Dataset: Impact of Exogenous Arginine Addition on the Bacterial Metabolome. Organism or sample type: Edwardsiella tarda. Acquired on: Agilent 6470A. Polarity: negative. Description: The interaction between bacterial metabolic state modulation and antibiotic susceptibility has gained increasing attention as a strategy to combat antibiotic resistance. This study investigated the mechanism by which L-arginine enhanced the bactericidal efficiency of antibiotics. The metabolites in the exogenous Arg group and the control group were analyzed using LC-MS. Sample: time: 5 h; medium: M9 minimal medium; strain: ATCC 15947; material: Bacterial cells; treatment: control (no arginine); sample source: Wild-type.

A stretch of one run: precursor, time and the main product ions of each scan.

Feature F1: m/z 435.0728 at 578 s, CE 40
* 78.9578, 2
* 110.9839, 2
* 167.0107, 1
* 185.0208, 2
* 267.2331, 100
* 268.2360, 2

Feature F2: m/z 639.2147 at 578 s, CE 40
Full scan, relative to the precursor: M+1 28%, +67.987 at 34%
* 78.9577, 9
* 112.9844, 18
* 115.9193, 8
* 152.9948, 9
* 218.2779, 5
* 267.2326, 100
* 268.2352, 5
* 435.2513, 42
* 503.2398, 25
* 575.2821, 4

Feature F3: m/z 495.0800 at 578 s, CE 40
* 55.0301, 2
* 78.9578, 16
* 96.9683, 1
* 152.9947, 29
* 171.0054, 2
* 227.0320, 3
* 267.1638, 1
* 267.2328, 100
* 268.2359, 2

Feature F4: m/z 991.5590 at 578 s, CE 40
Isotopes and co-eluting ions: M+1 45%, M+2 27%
* 78.9577, 15
* 152.9946, 27
* 227.0326, 3
* 245.0434, 2
* 267.2327, 100
* 268.2368, 6
* 495.1857, 2
* 495.2724, 98
* 495.3562, 3
* 496.2778, 8

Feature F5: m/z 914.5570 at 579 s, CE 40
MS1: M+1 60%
* 78.9578, 18
* 140.0108, 5
* 152.9953, 6
* 196.0377, 10
* 267.2327, 69
* 281.2481, 100
* 435.2517, 33
* 478.2932, 91
* 479.2967, 5
* 492.2761, 7

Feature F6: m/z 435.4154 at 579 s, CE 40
* 78.9578, 3
* 110.9840, 3
* 185.0213, 3
* 267.1652, 1
* 267.2332, 100
* 268.2362, 3

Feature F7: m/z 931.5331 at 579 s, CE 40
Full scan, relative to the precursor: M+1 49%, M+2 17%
* 78.9578, 13
* 96.9687, 1
* 152.9947, 24
* 171.0051, 2
* 218.1995, 7
* 227.0323, 3
* 267.2327, 91
* 268.2361, 4
* 495.2724, 100
* 496.2772, 5

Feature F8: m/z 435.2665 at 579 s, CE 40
* 78.9578, 3
* 110.9838, 2
* 167.0108, 1
* 185.0210, 3
* 217.8956, 1
* 267.2332, 100
* 267.3032, 1
* 268.2358, 2

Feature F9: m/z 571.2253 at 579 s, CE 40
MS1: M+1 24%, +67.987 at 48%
* 78.9578, 6
* 110.9839, 3
* 112.9842, 3
* 152.9950, 3
* 167.0100, 3
* 218.7571, 4
* 267.2329, 100
* 268.2355, 5
* 435.2515, 42
* 503.2379, 20

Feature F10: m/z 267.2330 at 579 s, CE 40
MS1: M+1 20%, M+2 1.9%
* 218.8504, 1
* 267.2332, 100

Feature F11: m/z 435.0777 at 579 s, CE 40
* 78.9577, 3
* 110.9838, 2
* 167.0101, 1
* 185.0211, 3
* 267.2332, 100
* 267.3026, 1

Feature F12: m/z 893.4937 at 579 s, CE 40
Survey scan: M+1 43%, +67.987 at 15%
* 78.9578, 5
* 110.9839, 3
* 185.0212, 3
* 217.8712, 2
* 267.2332, 100
* 267.3037, 1
* 268.2360, 3
* 435.2513, 39
* 436.2532, 1
* 893.4941, 8

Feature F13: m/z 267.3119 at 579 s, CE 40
* 267.1495, 1
* 267.1619, 1
* 267.2338, 100
* 267.2867, 1
* 267.3016, 1

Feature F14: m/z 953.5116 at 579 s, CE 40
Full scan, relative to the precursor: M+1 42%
* 78.9577, 15
* 152.9946, 25
* 217.7902, 9
* 227.0319, 3
* 267.2328, 100
* 268.2367, 5
* 435.2494, 4
* 495.2725, 87
* 496.2761, 6
* 953.5193, 5

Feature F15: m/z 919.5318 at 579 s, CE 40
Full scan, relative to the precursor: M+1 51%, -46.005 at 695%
* 78.9578, 15
* 152.9947, 26
* 227.0326, 5
* 255.2327, 100
* 256.2352, 6
* 267.2334, 10
* 483.2722, 100
* 483.3520, 4
* 484.2785, 5
* 496.2802, 4

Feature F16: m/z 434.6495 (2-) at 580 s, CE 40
* 66.8070, 1
* 78.9577, 2
* 110.9840, 2
* 185.0211, 2
* 267.1648, 1
* 267.2331, 100

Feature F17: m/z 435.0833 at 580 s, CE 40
* 78.9578, 4
* 110.9839, 3
* 167.0104, 1
* 185.0211, 4
* 267.2335, 100
* 267.3031, 1
* 268.2362, 26

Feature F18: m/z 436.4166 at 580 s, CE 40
* 67.0578, 1
* 78.9578, 3
* 110.9840, 3
* 185.0210, 3
* 267.2328, 25
* 268.2365, 100
* 269.2393, 3

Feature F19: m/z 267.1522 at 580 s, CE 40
* 66.8066, 100

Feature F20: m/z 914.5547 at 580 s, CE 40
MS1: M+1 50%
* 78.9578, 21
* 140.0107, 4
* 196.0372, 9
* 267.2327, 68
* 268.2359, 4
* 281.2482, 100
* 282.2520, 4
* 435.2510, 31
* 478.2932, 90
* 479.2979, 5

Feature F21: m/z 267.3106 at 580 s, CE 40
* 217.8434, 100

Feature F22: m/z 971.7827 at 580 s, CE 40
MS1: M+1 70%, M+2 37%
* 78.9577, 8
* 110.9842, 2
* 152.9948, 8
* 185.0214, 2
* 227.2014, 2
* 253.2179, 2
* 267.2326, 100
* 268.2365, 4
* 435.2509, 51
* 436.2538, 3

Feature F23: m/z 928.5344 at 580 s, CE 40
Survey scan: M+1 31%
* 73.0374, 3
* 78.9579, 19
* 152.9949, 23
* 162.8276, 3
* 194.7905, 4
* 224.0335, 4
* 224.8472, 5
* 267.2328, 100
* 268.2371, 8
* 492.2711, 91

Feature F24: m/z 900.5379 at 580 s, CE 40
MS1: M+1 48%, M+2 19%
* 78.9578, 15
* 152.9944, 8
* 196.0372, 5
* 267.2327, 100
* 268.2358, 5
* 421.2325, 4
* 435.2516, 18
* 464.2776, 54
* 465.2804, 3
* 478.2951, 3

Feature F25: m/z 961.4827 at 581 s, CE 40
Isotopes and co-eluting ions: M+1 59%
* 78.9577, 5
* 110.9839, 3
* 167.0098, 2
* 185.0214, 3
* 267.2327, 100
* 268.2356, 5
* 435.2511, 36
* 436.2567, 2
* 503.2383, 9
* 893.4931, 9

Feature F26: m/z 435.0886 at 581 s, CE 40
* 78.9578, 3
* 110.9841, 2
* 167.0108, 1
* 185.0212, 3
* 267.2333, 100
* 267.3008, 1

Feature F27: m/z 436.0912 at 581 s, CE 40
* 78.9578, 3
* 110.9839, 2
* 167.0106, 1
* 185.0212, 3
* 267.1627, 1
* 267.2337, 100
* 268.2362, 22

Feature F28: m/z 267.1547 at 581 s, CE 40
* 220.9082, 100

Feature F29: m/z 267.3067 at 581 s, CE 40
* 267.1806, 1
* 267.2333, 100
* 267.2870, 1
* 267.3044, 1

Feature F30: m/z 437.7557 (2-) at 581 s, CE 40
* 67.3084, 1
* 78.9578, 3
* 110.9840, 3
* 185.0212, 2
* 187.0263, 2
* 218.6984, 2
* 267.2328, 54
* 268.2363, 49
* 269.2392, 100
* 270.2423, 6

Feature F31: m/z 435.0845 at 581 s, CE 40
* 78.9578, 3
* 110.9840, 2
* 167.0105, 1
* 185.0210, 3
* 267.2334, 100
* 268.2362, 1

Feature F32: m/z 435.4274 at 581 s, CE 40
* 78.9577, 2
* 110.9840, 2
* 167.0106, 1
* 185.0210, 3
* 267.1638, 1
* 267.2334, 100
* 267.2595, 2
* 268.2360, 2

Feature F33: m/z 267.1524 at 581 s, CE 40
* 267.1657, 1
* 267.1807, 1
* 267.2332, 100
* 267.3042, 1
* 267.3168, 1

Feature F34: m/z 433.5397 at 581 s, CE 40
* 78.9577, 3
* 110.9837, 2
* 167.0101, 1
* 185.0208, 3
* 265.2164, 4
* 267.2328, 100

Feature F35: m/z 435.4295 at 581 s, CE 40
* 78.9578, 3
* 110.9839, 3
* 185.0210, 3
* 267.1649, 1
* 267.2333, 100
* 267.3205, 1
* 268.2357, 2

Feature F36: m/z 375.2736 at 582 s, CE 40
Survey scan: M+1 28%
* 102.9555, 100
* 109.8529, 30
* 218.7598, 33
* 218.7869, 35
* 219.2799, 75
* 225.2279, 32
* 245.7764, 35

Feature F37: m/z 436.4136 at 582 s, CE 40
* 67.0577, 1
* 78.9578, 3
* 110.9840, 3
* 167.0101, 1
* 185.0210, 2
* 267.2328, 26
* 268.2365, 100
* 268.2616, 2
* 268.3044, 1
* 269.2389, 2

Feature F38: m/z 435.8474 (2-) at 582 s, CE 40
* 66.8071, 1
* 78.9578, 2
* 110.9839, 2
* 167.0104, 1
* 185.0211, 3
* 267.2333, 100
* 268.2361, 17

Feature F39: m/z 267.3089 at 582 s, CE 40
* 267.1452, 1
* 267.2333, 100
* 267.2860, 1
* 267.3018, 1

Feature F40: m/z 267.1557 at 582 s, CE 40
* 267.1488, 1
* 267.1622, 1
* 267.2333, 100
* 267.2868, 1
* 267.3011, 1

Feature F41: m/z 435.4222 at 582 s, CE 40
* 78.9578, 3
* 110.9839, 2
* 185.0210, 3
* 267.2334, 100
* 267.2595, 2
* 268.2358, 2

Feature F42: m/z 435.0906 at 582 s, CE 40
* 78.9577, 3
* 110.9838, 2
* 185.0209, 2
* 267.2332, 100
* 267.3029, 1

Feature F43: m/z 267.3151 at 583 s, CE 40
* 267.1802, 1
* 267.2332, 100
* 267.2871, 1
* 267.3042, 1

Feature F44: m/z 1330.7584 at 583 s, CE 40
* 110.9836, 3
* 218.2703, 12
* 267.2325, 100
* 267.2654, 4
* 268.2358, 40
* 286.9572, 5
* 435.2509, 26
* 436.2537, 12
* 893.4865, 16
* 894.4969, 35

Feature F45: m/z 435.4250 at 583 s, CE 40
* 78.9578, 2
* 110.9839, 2
* 167.0104, 1
* 185.0212, 3
* 267.1628, 1
* 267.2335, 100
* 268.2361, 4

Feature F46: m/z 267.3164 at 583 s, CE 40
* 267.1653, 1
* 267.1798, 1
* 267.2338, 100
* 267.3210, 1

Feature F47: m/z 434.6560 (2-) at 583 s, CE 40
* 66.8071, 2
* 78.9577, 2
* 110.9840, 2
* 167.0102, 1
* 185.0209, 2
* 218.7178, 1
* 267.1639, 1
* 267.2331, 100

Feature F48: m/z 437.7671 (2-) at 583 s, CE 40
* 78.9577, 3
* 110.9839, 3
* 185.0209, 2
* 187.0253, 2
* 218.7003, 2
* 267.2329, 52
* 268.2363, 47
* 269.2392, 100
* 269.2645, 2
* 270.2418, 5

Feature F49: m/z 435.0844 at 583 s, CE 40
* 78.9577, 3
* 110.9838, 2
* 185.0211, 3
* 267.2332, 100
* 267.3021, 1

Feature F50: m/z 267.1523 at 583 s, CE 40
* 267.1513, 1
* 267.1622, 1
* 267.2334, 100
* 267.2861, 1
* 267.3008, 1

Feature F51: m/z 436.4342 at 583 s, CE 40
* 67.0578, 1
* 78.9578, 3
* 110.9840, 3
* 185.0213, 2
* 267.2330, 25
* 268.2367, 100
* 268.2614, 2
* 269.2393, 2

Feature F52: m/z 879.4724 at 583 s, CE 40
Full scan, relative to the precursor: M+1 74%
* 78.9578, 68
* 110.9837, 5
* 152.9948, 78
* 224.8573, 3
* 253.2170, 33
* 267.2325, 100
* 268.2354, 4
* 421.2356, 47
* 435.2513, 42
* 879.4800, 15

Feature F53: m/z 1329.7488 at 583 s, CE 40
* 110.9835, 2
* 185.0209, 3
* 267.2329, 100
* 268.2361, 3
* 286.9578, 3
* 435.2519, 27
* 643.2480, 2
* 697.5522, 2
* 893.4948, 32
* 894.4980, 2

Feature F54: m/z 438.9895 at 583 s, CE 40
* 78.9577, 5
* 80.9624, 2
* 110.9841, 4
* 112.9887, 2
* 187.0253, 3
* 267.2331, 25
* 268.2364, 100
* 269.2393, 58
* 270.2421, 81
* 271.2448, 5

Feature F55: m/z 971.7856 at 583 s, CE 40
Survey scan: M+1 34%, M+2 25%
* 78.9578, 8
* 110.9839, 3
* 152.9949, 6
* 185.0215, 3
* 220.8823, 2
* 220.9061, 3
* 267.2328, 100
* 268.2366, 4
* 435.2515, 48
* 436.2512, 2

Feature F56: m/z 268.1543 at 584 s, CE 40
* 67.0575, 100

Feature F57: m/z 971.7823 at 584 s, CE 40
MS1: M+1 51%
* 78.9579, 7
* 110.9839, 2
* 152.9948, 7
* 185.0206, 3
* 218.7562, 2
* 227.2014, 2
* 267.2327, 100
* 268.2355, 4
* 435.2511, 51
* 436.2554, 2

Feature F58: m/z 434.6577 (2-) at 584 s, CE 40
* 66.8070, 1
* 78.9578, 2
* 110.9839, 2
* 185.0210, 2
* 267.1650, 1
* 267.2331, 100

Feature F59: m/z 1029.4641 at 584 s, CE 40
* 78.9579, 5
* 110.9841, 2
* 112.9840, 2
* 167.0107, 2
* 220.8889, 3
* 267.2327, 100
* 268.2353, 5
* 435.2512, 38
* 503.2386, 24
* 893.4990, 8

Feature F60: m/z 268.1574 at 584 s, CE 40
* 67.0575, 100
* 220.8868, 44

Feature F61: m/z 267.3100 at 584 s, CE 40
* 267.1447, 1
* 267.2334, 100
* 267.2874, 1
* 267.3028, 1

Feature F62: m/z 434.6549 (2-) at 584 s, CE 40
* 66.8070, 1
* 78.9578, 2
* 110.9840, 2
* 185.0211, 3
* 267.2332, 100
* 267.3025, 1

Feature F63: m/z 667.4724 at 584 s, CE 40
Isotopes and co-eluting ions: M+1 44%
* 60.9680, 3
* 96.0344, 3
* 100.9322, 20
* 115.9194, 100
* 130.9428, 39
* 220.8983, 7
* 220.9192, 7
* 536.9037, 5
* 536.9926, 4

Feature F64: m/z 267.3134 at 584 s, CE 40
* 66.8066, 100

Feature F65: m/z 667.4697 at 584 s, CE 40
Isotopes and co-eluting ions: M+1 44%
* 100.9324, 23
* 115.9195, 100
* 130.9429, 42
* 217.2097, 3
* 218.1653, 23
* 218.1922, 13
* 315.1597, 4
* 329.7891, 3
* 375.9964, 4
* 510.3196, 3

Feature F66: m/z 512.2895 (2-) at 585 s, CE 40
* 78.9579, 14
* 152.9948, 33
* 253.2168, 5
* 267.2328, 100
* 268.2359, 10
* 282.2526, 4
* 303.4402, 5
* 512.2878, 27
* 603.3365, 4
* 757.3506, 11

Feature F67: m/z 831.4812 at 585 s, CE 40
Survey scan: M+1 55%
* 90.0987, 6
* 97.0427, 7
* 115.8650, 7
* 227.2014, 91
* 267.2325, 100
* 395.2198, 47
* 435.2514, 56
* 619.2682, 7

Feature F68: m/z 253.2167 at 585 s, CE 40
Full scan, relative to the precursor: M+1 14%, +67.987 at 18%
* 63.3028, 1
* 253.2173, 100

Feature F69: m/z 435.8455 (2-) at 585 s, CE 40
* 66.8071, 1
* 78.9578, 2
* 110.9839, 2
* 167.0104, 1
* 185.0211, 3
* 267.2334, 100
* 268.2361, 13

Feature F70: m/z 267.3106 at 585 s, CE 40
* 218.1705, 100

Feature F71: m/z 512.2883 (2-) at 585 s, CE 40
* 78.9578, 13
* 152.9946, 30
* 218.7435, 21
* 253.2166, 6
* 267.2327, 100
* 268.2366, 8
* 282.2515, 4
* 512.2869, 23
* 603.3474, 4
* 757.3459, 12

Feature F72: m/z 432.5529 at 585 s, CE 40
* 59.0446, 17
* 78.9576, 15
* 265.2174, 100
* 360.0080, 17

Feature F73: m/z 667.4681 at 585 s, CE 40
* 60.8864, 3
* 100.9324, 22
* 115.9194, 100
* 130.9431, 39
* 218.7616, 4
* 378.9077, 3
* 485.1976, 5
* 527.2896, 3

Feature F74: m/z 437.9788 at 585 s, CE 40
* 78.9579, 6
* 110.9839, 4
* 167.0102, 2
* 185.0216, 2
* 186.0241, 1
* 187.0256, 2
* 267.2328, 52
* 268.2362, 52
* 269.2391, 100
* 270.2419, 11

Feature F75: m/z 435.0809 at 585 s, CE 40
* 78.9579, 2
* 110.9841, 2
* 185.0213, 3
* 267.2335, 100
* 267.3038, 1
* 268.2363, 2

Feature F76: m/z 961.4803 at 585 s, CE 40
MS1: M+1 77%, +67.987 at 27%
* 78.9577, 4
* 110.9838, 3
* 167.0102, 1
* 185.0206, 2
* 267.2329, 100
* 268.2364, 5
* 435.2515, 38
* 436.2557, 2
* 503.2381, 9
* 893.4942, 10

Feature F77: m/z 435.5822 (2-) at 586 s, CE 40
* 66.8071, 1
* 78.9578, 2
* 110.9840, 2
* 167.0107, 1
* 185.0211, 3
* 267.2335, 100
* 268.2362, 5

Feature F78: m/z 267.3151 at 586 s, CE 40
* 66.8066, 100

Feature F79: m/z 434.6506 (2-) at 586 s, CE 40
* 66.8070, 1
* 78.9578, 1
* 110.9839, 2
* 167.0107, 1
* 185.0211, 3
* 267.2331, 100

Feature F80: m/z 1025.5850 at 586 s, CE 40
* 78.9578, 72
* 96.9685, 10
* 152.9659, 3
* 152.9946, 100
* 171.0053, 4
* 267.2328, 68
* 372.8690, 3
* 560.3000, 30
* 993.5853, 4
* 1025.5825, 31

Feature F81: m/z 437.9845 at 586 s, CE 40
* 78.9577, 4
* 110.9840, 3
* 185.0209, 2
* 186.0249, 1
* 187.0253, 1
* 267.2328, 53
* 268.2364, 49
* 269.2392, 100
* 269.3089, 1
* 270.2421, 8

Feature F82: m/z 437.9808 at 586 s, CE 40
* 78.9578, 5
* 110.9839, 3
* 167.0111, 1
* 185.0209, 3
* 186.0247, 1
* 187.0256, 3
* 267.2328, 51
* 268.2362, 54
* 269.2392, 100
* 270.2420, 10

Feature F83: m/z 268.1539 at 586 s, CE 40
* 67.0575, 100
* 67.0621, 43
* 219.9978, 58

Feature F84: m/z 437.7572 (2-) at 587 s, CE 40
* 78.9578, 3
* 110.9840, 2
* 167.0107, 1
* 185.0216, 3
* 187.0263, 2
* 267.2329, 54
* 268.2364, 49
* 269.1687, 1
* 269.2393, 100
* 270.2421, 5

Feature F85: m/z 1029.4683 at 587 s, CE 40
* 78.9576, 4
* 110.9839, 3
* 112.9842, 3
* 185.0207, 3
* 220.0427, 4
* 267.2327, 100
* 268.2370, 4
* 435.2509, 32
* 503.2383, 22
* 893.4899, 8

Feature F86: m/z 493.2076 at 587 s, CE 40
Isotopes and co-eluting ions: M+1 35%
* 78.9578, 14
* 152.9947, 12
* 218.2515, 3
* 267.2327, 100
* 268.2359, 32
* 295.2632, 21
* 296.2672, 39
* 325.1889, 4
* 435.2519, 22
* 493.2099, 28

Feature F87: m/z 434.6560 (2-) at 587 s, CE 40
* 66.8070, 1
* 78.9578, 2
* 110.9840, 2
* 167.0101, 1
* 185.0211, 2
* 218.7066, 1
* 267.2332, 100
* 267.2594, 2
* 267.3025, 1

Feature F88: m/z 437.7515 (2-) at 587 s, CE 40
* 67.3084, 1
* 78.9577, 3
* 110.9840, 3
* 185.0213, 3
* 186.0247, 1
* 187.0257, 2
* 267.2331, 53
* 268.2365, 48
* 269.2394, 100
* 270.2418, 6

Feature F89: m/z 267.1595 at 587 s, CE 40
* 66.8066, 100

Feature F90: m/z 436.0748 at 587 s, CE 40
* 78.9578, 5
* 110.9840, 4
* 167.0105, 1
* 185.0211, 3
* 267.2336, 100
* 267.2596, 2
* 268.2363, 33

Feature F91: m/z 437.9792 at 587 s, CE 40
* 78.9578, 6
* 110.9841, 4
* 112.9886, 1
* 185.0213, 2
* 186.0246, 1
* 187.0261, 2
* 267.2328, 51
* 268.2364, 53
* 269.2392, 100
* 270.2421, 10

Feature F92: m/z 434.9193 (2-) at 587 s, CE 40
* 66.8071, 1
* 78.9577, 2
* 110.9839, 2
* 185.0212, 3
* 267.2334, 100
* 267.3041, 1

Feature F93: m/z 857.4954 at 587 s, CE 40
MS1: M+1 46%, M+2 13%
* 78.9578, 60
* 96.9683, 6
* 152.9948, 100
* 171.0051, 2
* 253.2170, 15
* 267.2328, 43
* 268.2361, 2
* 421.2357, 82
* 422.2392, 3
* 435.2512, 25

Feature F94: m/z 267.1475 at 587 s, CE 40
* 267.1424, 1
* 267.2333, 100
* 267.2873, 1
* 267.3034, 1

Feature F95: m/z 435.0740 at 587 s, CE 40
* 78.9577, 3
* 110.9839, 2
* 167.0101, 1
* 185.0209, 2
* 267.2332, 100

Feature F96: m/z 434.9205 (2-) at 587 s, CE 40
* 66.8070, 1
* 78.9577, 2
* 110.9839, 2
* 167.0103, 1
* 185.0212, 2
* 267.2332, 100
* 267.3025, 1
* 268.2359, 1

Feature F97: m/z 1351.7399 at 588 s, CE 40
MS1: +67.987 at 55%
* 110.9838, 2
* 185.0214, 3
* 220.9045, 1
* 267.2327, 100
* 268.2361, 4
* 435.2510, 40
* 436.2557, 1
* 893.4937, 24
* 894.4900, 2

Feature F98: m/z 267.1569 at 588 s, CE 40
* 267.1468, 1
* 267.2334, 100
* 267.2868, 1
* 267.3017, 1

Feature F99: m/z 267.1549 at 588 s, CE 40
* 66.8066, 89
* 218.7335, 100

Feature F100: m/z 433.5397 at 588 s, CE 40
* 78.9576, 3
* 110.9839, 2
* 167.0107, 1
* 185.0212, 3
* 224.8411, 1
* 265.2166, 2
* 267.1638, 1
* 267.2327, 100

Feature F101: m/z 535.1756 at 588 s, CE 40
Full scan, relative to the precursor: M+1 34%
* 78.9578, 52
* 99.9245, 14
* 110.9839, 12
* 178.8832, 27
* 179.8913, 19
* 180.8993, 13
* 193.9070, 36
* 194.9146, 13
* 196.8941, 58
* 535.1766, 100

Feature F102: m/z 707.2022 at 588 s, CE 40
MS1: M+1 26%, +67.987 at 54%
* 78.9579, 5
* 112.9843, 34
* 115.9192, 3
* 167.0105, 3
* 218.7545, 4
* 218.7796, 3
* 267.2327, 100
* 435.2485, 27
* 503.2387, 39
* 552.6103, 3

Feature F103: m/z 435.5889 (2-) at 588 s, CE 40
* 66.8071, 1
* 78.9577, 2
* 110.9839, 2
* 167.0103, 1
* 185.0213, 3
* 267.1651, 1
* 267.2332, 100
* 268.2360, 7

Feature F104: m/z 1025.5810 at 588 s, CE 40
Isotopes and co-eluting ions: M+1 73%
* 78.9578, 69
* 96.9682, 6
* 152.9946, 100
* 224.8345, 4
* 224.8561, 4
* 267.2328, 61
* 560.2984, 22
* 655.6276, 3
* 931.0280, 3
* 1025.5864, 31

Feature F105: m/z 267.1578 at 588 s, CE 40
* 66.8065, 100

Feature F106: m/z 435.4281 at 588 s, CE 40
* 78.9577, 3
* 110.9840, 2
* 167.0104, 1
* 185.0211, 3
* 267.2332, 100
* 268.2363, 3

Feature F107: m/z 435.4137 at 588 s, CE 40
* 78.9578, 3
* 110.9840, 2
* 167.0105, 1
* 185.0213, 3
* 267.2333, 100
* 267.3036, 1
* 268.2361, 4

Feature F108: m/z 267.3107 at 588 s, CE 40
* 66.8066, 100

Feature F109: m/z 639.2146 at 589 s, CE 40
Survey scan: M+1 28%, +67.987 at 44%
* 78.9580, 4
* 110.9841, 4
* 112.9843, 13
* 115.9196, 5
* 167.0108, 3
* 185.0214, 2
* 267.2328, 100
* 268.2366, 4
* 435.2516, 41
* 503.2390, 22

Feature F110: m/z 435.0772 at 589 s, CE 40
* 78.9578, 2
* 110.9840, 2
* 185.0210, 2
* 267.1652, 1
* 267.2332, 100
* 268.2363, 2

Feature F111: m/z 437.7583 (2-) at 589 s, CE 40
* 67.3083, 1
* 78.9577, 3
* 110.9840, 3
* 185.0209, 2
* 187.0255, 2
* 220.2977, 2
* 267.2328, 56
* 268.2362, 48
* 269.2392, 100
* 270.2418, 5

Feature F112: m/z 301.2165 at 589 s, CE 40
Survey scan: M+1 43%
* 78.9576, 1
* 95.9950, 1
* 218.7451, 1
* 220.2676, 1
* 240.9878, 1
* 301.2170, 100

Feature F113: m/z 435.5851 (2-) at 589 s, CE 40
* 66.8071, 1
* 78.9578, 2
* 110.9839, 2
* 167.0107, 1
* 185.0209, 3
* 267.2333, 100
* 268.2360, 6

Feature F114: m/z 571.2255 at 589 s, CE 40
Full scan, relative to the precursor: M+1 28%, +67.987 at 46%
* 78.9577, 4
* 110.9840, 3
* 112.9844, 3
* 167.0103, 3
* 185.0209, 2
* 217.8829, 3
* 267.2328, 100
* 268.2365, 3
* 435.2513, 42
* 503.2374, 21

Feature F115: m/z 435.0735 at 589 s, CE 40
* 78.9578, 3
* 110.9840, 3
* 167.0104, 1
* 185.0213, 2
* 218.1948, 2
* 267.2332, 100
* 267.3042, 1
* 268.2357, 1

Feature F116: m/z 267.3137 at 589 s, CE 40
* 267.1441, 1
* 267.2333, 100
* 267.2863, 1
* 267.3025, 1

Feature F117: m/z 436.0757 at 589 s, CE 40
* 78.9578, 2
* 110.9840, 2
* 167.0103, 1
* 185.0210, 3
* 267.2337, 100
* 267.2596, 2
* 268.2363, 19

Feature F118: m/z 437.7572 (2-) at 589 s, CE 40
* 67.3084, 1
* 78.9578, 3
* 110.9840, 3
* 185.0214, 2
* 187.0252, 2
* 267.2329, 53
* 268.2363, 49
* 269.1695, 1
* 269.2392, 100
* 270.2423, 6
